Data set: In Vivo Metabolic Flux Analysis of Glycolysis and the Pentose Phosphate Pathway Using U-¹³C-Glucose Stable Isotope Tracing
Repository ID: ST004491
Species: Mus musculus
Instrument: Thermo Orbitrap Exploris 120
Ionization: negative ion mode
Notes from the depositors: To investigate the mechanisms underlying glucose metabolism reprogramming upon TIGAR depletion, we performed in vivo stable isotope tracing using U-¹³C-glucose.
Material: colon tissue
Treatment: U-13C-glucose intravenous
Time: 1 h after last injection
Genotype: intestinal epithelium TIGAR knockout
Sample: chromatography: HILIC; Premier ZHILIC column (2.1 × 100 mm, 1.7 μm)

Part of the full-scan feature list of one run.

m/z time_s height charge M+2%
594.0619 287 4.6e6 1 7
116.9286 288 2.6e6 - -
451.0864 291 7.2e6 1 3
140.0118 291 2.4e6 - -
185.0568 291 2.1e6 - -
214.0486 292 9.4e7 1 1
429.1044 292 2.1e6 1 3
313.9739 292 6.5e6 1 4
467.0603 292 2.6e6 1 -
195.0510 292 4.4e6 1 2
288.1201 294 2.3e6 1 19
116.9286 295 2.4e6 - -
116.9286 296 2.5e6 - -
116.9286 297 2.6e6 - -
194.9059 300 2.7e6 - -
328.0585 301 3.5e6 1 4
325.9909 301 3.6e6 1 5
635.1423 302 5.3e6 1 12
406.0017 302 5.6e6 1 5
651.1165 302 2.1e6 1 13
664.1175 303 6.9e6 1 9
254.0783 303 4.1e6 - -
613.1602 303 2.4e6 1 7
306.0765 303 2.5e8 1 5
272.0888 303 1.4e7 1 4
307.0746 303 2.7e6 - -
288.0660 303 7.2e6 1 5
309.0867 303 3.2e6 1 10
267.0722 304 3.8e6 1 5
346.0557 304 3.9e7 1 2
653.1395 304 2.6e7 1 7
693.1187 305 4.8e6 1 8
445.9810 305 3.7e6 1 3
318.0765 305 3.0e6 1 -
403.5555 306 3.3e6 2 -
196.8948 307 1.1e7 - -
78.9590 307 6.9e6 - -
110.9853 307 6.1e6 - -
808.1186 307 2.5e6 1 9
78.9590 307 2.8e7 - -
210.9105 307 4.5e6 - -
78.9590 308 3.7e7 - -
376.9265 308 2.3e6 1 -
110.9853 308 2.2e7 1 1
774.0943 308 1.3e7 1 11
178.8843 308 3.6e6 - -
190.9516 308 2.4e6 - -
540.0538 309 2.5e7 1 7
662.1018 309 1.2e7 1 9
78.9591 309 3.3e7 - -
196.8949 309 1.5e7 - -
264.9340 309 8.1e6 1 3
282.9446 309 5.6e6 - -
210.9105 309 5.5e6 1 3
195.0510 309 2.2e6 - -
103.0594 309 2.3e6 - -
78.9590 309 3.8e7 - -
191.0197 309 5.2e6 - -
188.9626 309 2.3e6 - -
146.0459 310 1.7e8 1 10
128.0354 310 4.1e7 - -
147.0493 310 3.4e7 1 15
102.0561 310 2.8e7 - -
129.0387 310 7.8e6 - -
103.0594 310 5.3e6 - -
130.0421 310 4.0e6 - -
580.1219 310 3.8e6 1 8
183.9707 310 3.1e6 1 -
104.0628 310 2.1e6 - -
88.0404 310 3.4e6 - -
936.1470 310 3.0e6 1 16
203.0866 311 2.9e6 - -
273.0380 311 7.0e8 1 2
202.0788 311 4.3e6 - -
133.0336 311 2.7e6 - -
547.0834 312 7.4e7 1 5
372.9633 312 5.2e7 1 3
569.0653 312 6.0e6 1 5
843.1107 312 4.0e6 1 10
370.9688 312 3.2e6 - -
585.0393 312 2.7e6 1 10
132.0303 312 3.0e7 - -
428.0574 313 2.1e6 1 11
88.0404 313 9.5e6 - -
133.0336 313 7.0e6 1 13
191.0197 313 6.4e6 1 8
115.0037 313 3.9e6 1 6
134.0370 313 2.8e6 - -
111.0088 313 2.6e6 - -
261.0728 313 3.0e6 1 -
100.9336 313 2.3e6 - -
287.0497 314 2.5e6 - -
88.0404 315 4.2e6 - -
224.0234 316 4.7e6 1 8
124.0074 316 3.2e6 1 5
194.9058 317 4.0e6 - -
116.9286 317 2.4e6 - -
323.0286 317 1.2e7 1 2
188.0565 318 2.7e6 1 7
174.0408 318 6.1e6 1 -
259.0129 318 6.7e6 1 5
114.0197 319 3.5e6 - -
88.0404 319 3.5e6 - -
116.9286 319 2.4e6 - -
174.0408 319 3.5e7 1 5
130.0510 320 4.3e6 1 3
114.0197 320 4.0e6 1 2
88.0404 320 3.9e6 - -
273.9661 320 2.5e6 1 4
132.0303 321 2.5e6 - -
194.9058 322 4.2e6 - -
116.9286 322 2.9e6 - -
101.0244 323 5.3e6 - -
78.9590 324 3.3e6 - -
145.0143 324 2.9e6 - -
101.0244 324 5.2e6 - -
191.0197 324 5.2e6 - -
78.9590 324 9.7e6 - -
196.8949 324 6.0e6 - -
171.0064 325 3.7e7 1 4
270.9317 325 2.8e7 1 4
174.0164 325 6.2e6 - -
348.9089 325 2.7e6 1 5
271.9318 325 2.5e6 1 -
343.0200 325 1.5e7 1 10
346.0301 325 4.9e6 1 5
273.9418 325 4.2e6 1 3
366.9656 325 2.7e6 1 10
558.0644 325 6.5e6 1 7
196.8949 325 6.0e6 - -
229.0119 325 3.1e6 1 -
174.0165 326 3.7e6 - -
341.0044 326 2.3e6 1 -
117.0194 326 1.8e7 - -
73.0295 326 9.4e6 - -
118.0227 326 3.1e6 1 13
606.0742 326 1.1e8 1 -
608.0807 326 3.5e7 - -
609.0841 326 3.0e7 1 -
612.0941 326 1.4e7 1 11
611.0907 326 9.5e6 - -
202.0788 326 2.3e6 1 -
347.0397 327 1.6e7 1 3
96.9696 327 8.5e6 - -
196.8949 327 4.5e6 - -
382.5503 327 4.2e6 2 -
152.0023 327 3.9e6 1 5
124.0074 327 3.9e6 - -
766.1079 327 3.6e6 1 7
195.9921 327 3.2e6 - -
338.9887 327 3.1e6 1 13
271.9262 327 2.7e6 - -
268.9160 327 9.0e6 1 7
168.9908 327 7.6e6 1 7
172.0008 328 2.4e6 - -
300.0490 329 3.1e6 1 17
135.0299 330 5.9e6 - -
147.0299 330 5.7e6 1 7
129.0194 330 4.3e6 1 7
116.9286 332 2.8e6 - -
333.0593 333 3.6e7 1 2
135.0299 333 7.8e6 - -
116.9286 334 2.8e6 - -
194.9058 334 4.3e6 - -
191.0197 335 5.8e6 1 9
111.0088 335 2.4e6 1 7
133.0143 335 2.3e6 - -
135.0299 335 1.1e7 1 1
243.0275 335 7.8e6 - -
96.9696 335 2.1e7 - -
196.8948 335 2.0e7 - -
535.0373 335 3.9e6 1 17
178.8843 335 3.2e6 - -
197.8950 335 2.4e6 1 -
194.9465 336 1.4e7 - -
78.9590 336 3.0e7 - -
158.9254 336 5.9e6 - -
585.0770 336 5.3e6 1 5
402.9949 336 3.4e6 - -
292.9235 336 3.0e6 - -
278.9497 336 2.5e6 1 5
96.9696 336 6.8e7 - -
176.9359 336 4.2e7 1 1
78.9590 336 3.9e7 - -
414.8459 336 1.6e7 1 4
512.8228 336 3.3e6 - -
487.1001 336 2.5e6 1 5
428.0268 336 2.4e6 - -
229.0119 337 2.5e6 1 8
96.9696 337 6.6e7 1 1
115.0037 337 5.5e6 - -
133.0143 338 3.0e7 1 -
613.1399 338 5.3e6 1 -
388.0650 338 3.9e6 1 23
426.0221 338 4.4e7 1 -
71.0139 338 2.2e6 - -
560.1402 339 2.5e6 1 4
133.0143 339 3.0e7 1 -
402.9949 339 7.1e6 1 4
78.9590 340 2.2e7 - -
568.0577 340 1.7e7 1 -
210.0285 340 6.9e6 - -
241.0119 340 4.7e6 1 2
565.0477 340 4.8e7 1 -
567.0542 340 1.6e7 - -
115.0037 340 1.3e7 1 -
571.0677 340 1.2e7 1 6
570.0643 340 5.7e6 - -
133.0143 341 3.6e7 1 7
78.9591 341 2.9e7 - -
71.0139 341 2.8e6 - -
535.0372 341 2.1e6 1 12
78.9590 341 2.7e7 - -
421.0643 341 7.7e6 1 3
632.1000 341 3.7e6 1 4
289.9949 341 2.7e6 1 -
78.9590 342 2.4e7 - -
196.8948 342 3.2e6 - -
96.9696 342 1.0e7 - -
140.0118 343 1.3e7 - -
259.0224 343 3.9e6 1 16
133.0143 343 2.9e7 - -
78.9590 343 2.0e7 - -
111.0088 343 2.7e6 - -
78.9591 343 1.9e7 - -
133.0143 344 2.7e7 - -
78.9590 344 1.8e7 - -
71.0139 344 2.9e6 - -
96.9696 345 6.5e6 - -
71.0139 345 5.1e6 1 5
111.0088 345 2.9e6 - -
115.0037 345 1.0e7 - -
445.0531 346 2.0e7 1 3
71.0139 346 4.9e6 - -
134.0176 346 3.6e6 - -
78.9590 347 4.0e6 - -
259.0225 347 3.7e6 1 14
629.1349 348 2.2e6 1 6
289.0331 348 2.3e6 1 20
133.0143 349 1.6e7 - -
135.0299 349 4.7e6 1 1
111.0089 349 2.4e6 - -
402.9949 349 3.7e7 1 3
196.8949 349 3.0e6 - -
362.0507 350 1.3e7 1 4
111.0088 351 3.9e6 - -
129.0194 351 4.3e6 1 2
133.0143 351 1.6e7 - -
111.0088 352 4.3e6 - -
133.0143 352 2.1e7 - -
129.0194 352 7.0e6 - -
85.0295 352 6.9e6 - -
173.0092 352 3.9e6 1 12
115.0038 353 7.0e6 - -
85.0295 353 5.3e6 - -
168.0431 353 7.5e6 1 1
78.9590 353 4.3e6 - -
242.0799 353 2.5e6 1 2
115.0037 353 8.2e6 - -
133.0143 355 2.4e7 1 -
115.0037 355 8.8e6 - -
259.0224 356 5.4e6 - -
96.9601 356 5.1e6 - -
191.0197 356 1.2e7 1 9
111.0088 356 4.8e6 1 -
96.9601 356 9.4e6 - -
96.9601 358 5.5e7 1 4
194.9275 358 1.2e7 - -
96.9601 359 4.0e7 - -
356.9898 359 5.6e6 1 14
217.0030 359 2.8e6 - -
165.0405 360 2.5e6 1 -
133.0143 360 1.3e7 1 8
134.0472 360 4.8e6 - -
115.0037 360 4.5e6 - -
1012.9836 360 3.4e6 1 11
187.9957 360 3.1e6 - -
505.9883 360 3.8e8 1 4
184.9857 360 9.6e6 1 7
565.9552 360 7.7e6 1 4
78.9590 360 7.5e6 - -
511.0052 360 2.5e6 1 -
426.0221 361 1.8e7 1 4
516.9730 361 8.0e6 2 -
111.0088 361 4.8e6 - -
510.0018 361 2.4e6 - -
217.0030 361 4.6e6 1 -
202.0788 361 3.2e6 1 -
392.9033 361 3.0e6 1 7
588.0750 361 2.9e6 1 23
587.9790 361 9.2e6 1 -
263.4753 361 6.1e6 2 -
134.0472 361 5.5e6 1 -
134.0176 361 2.1e6 - -
527.9578 361 2.5e6 1 -
201.0255 361 2.4e6 1 14
78.9590 362 4.0e6 - -
217.0030 363 2.4e6 - -
115.0037 364 2.5e6 - -
96.9601 364 3.3e6 - -
356.9898 364 4.2e6 1 5
259.0224 365 2.4e7 1 2
519.0522 365 8.8e6 1 4
358.9477 365 6.0e6 1 3
184.9856 365 4.2e6 - -
445.0154 365 2.5e6 1 10
192.0231 365 2.1e6 - -
284.9110 366 2.6e6 1 7
184.9857 366 5.0e6 1 7
194.9058 366 2.7e6 - -
96.9696 366 2.3e6 - -
111.0088 367 5.7e6 - -
317.0991 368 2.7e6 1 2
115.0037 368 3.2e6 - -
271.0572 369 8.2e6 1 1
289.0678 369 2.5e6 1 2
111.0088 369 7.7e6 - -
402.0109 370 4.3e6 1 2
193.0264 371 2.1e6 - -
133.0143 371 6.7e6 - -
111.0088 371 1.0e7 - -
193.0264 373 3.2e6 - -
111.0088 373 1.3e7 - -
192.0231 374 6.5e6 - -
112.0122 374 2.9e6 - -
173.0092 374 2.1e6 1 11
111.0088 374 1.4e7 - -
742.0683 374 7.7e6 1 8
620.0201 374 3.3e6 1 6
395.0878 374 2.5e6 1 5
482.9612 376 5.4e7 1 5
402.9949 376 3.1e6 1 5
564.9518 377 2.6e6 1 11
111.0088 378 1.3e7 - -
192.0231 378 6.9e6 - -
196.8949 378 2.1e6 - -
353.0044 378 1.8e7 1 3
78.9590 378 6.2e6 - -
78.9590 379 4.9e6 - -
193.0264 379 3.6e6 - -
707.0161 379 2.2e6 1 6
652.0464 379 3.2e6 1 7
111.0088 380 1.3e7 - -
196.8949 380 5.1e6 - -
166.9751 380 3.5e6 1 6
266.9004 380 2.1e6 1 6
112.0122 381 2.6e6 - -
442.0171 381 6.6e6 1 5
133.0143 382 3.6e6 - -
133.0143 383 3.8e6 - -
192.0231 386 7.1e6 - -
667.0644 386 4.4e6 1 45
111.0088 387 1.4e7 - -
193.0264 387 3.4e6 - -
112.0122 387 2.8e6 - -
611.1445 388 5.9e7 1 9
191.0197 388 3.5e7 1 -
305.0688 388 1.5e7 2 -
272.0888 388 3.0e6 1 -
304.0609 388 4.6e6 - -
582.0371 388 3.5e6 1 -
581.0336 388 3.4e6 - -
579.0270 388 9.1e6 1 -
585.0472 388 2.4e6 1 9
173.0092 389 2.6e6 1 12
111.0088 389 1.2e7 - -
133.0143 390 3.2e6 - -
633.1269 390 2.6e6 1 10
111.0088 390 8.9e6 - -
133.0143 391 3.7e6 - -
111.0088 392 4.4e6 - -
116.9286 392 2.6e6 - -
116.9286 398 3.0e6 - -
116.9286 400 3.1e6 - -
194.9058 401 4.9e6 - -
116.9286 403 3.0e6 - -
116.9286 405 2.5e6 - -
116.9287 406 2.3e6 - -
133.0143 406 2.8e6 - -
191.0197 407 5.2e6 - -
111.0088 407 2.2e6 - -
481.9773 407 3.6e6 1 4
116.9286 410 2.8e6 - -
116.9286 414 2.9e6 - -
116.9286 416 2.9e6 - -
116.9286 417 3.1e6 - -
116.9286 423 3.0e6 - -
116.9286 423 3.2e6 - -
116.9286 429 3.3e6 - -
194.9059 430 6.8e6 - -
191.0197 431 3.4e6 - -
116.9286 431 3.3e6 - -
521.9835 433 3.9e6 1 -
194.9058 434 6.8e6 - -
116.9286 437 3.4e6 - -
116.9286 444 3.1e6 - -
116.9286 449 2.9e6 - -
116.9286 457 3.0e6 - -
116.9286 460 2.9e6 - -
116.9286 463 2.9e6 - -
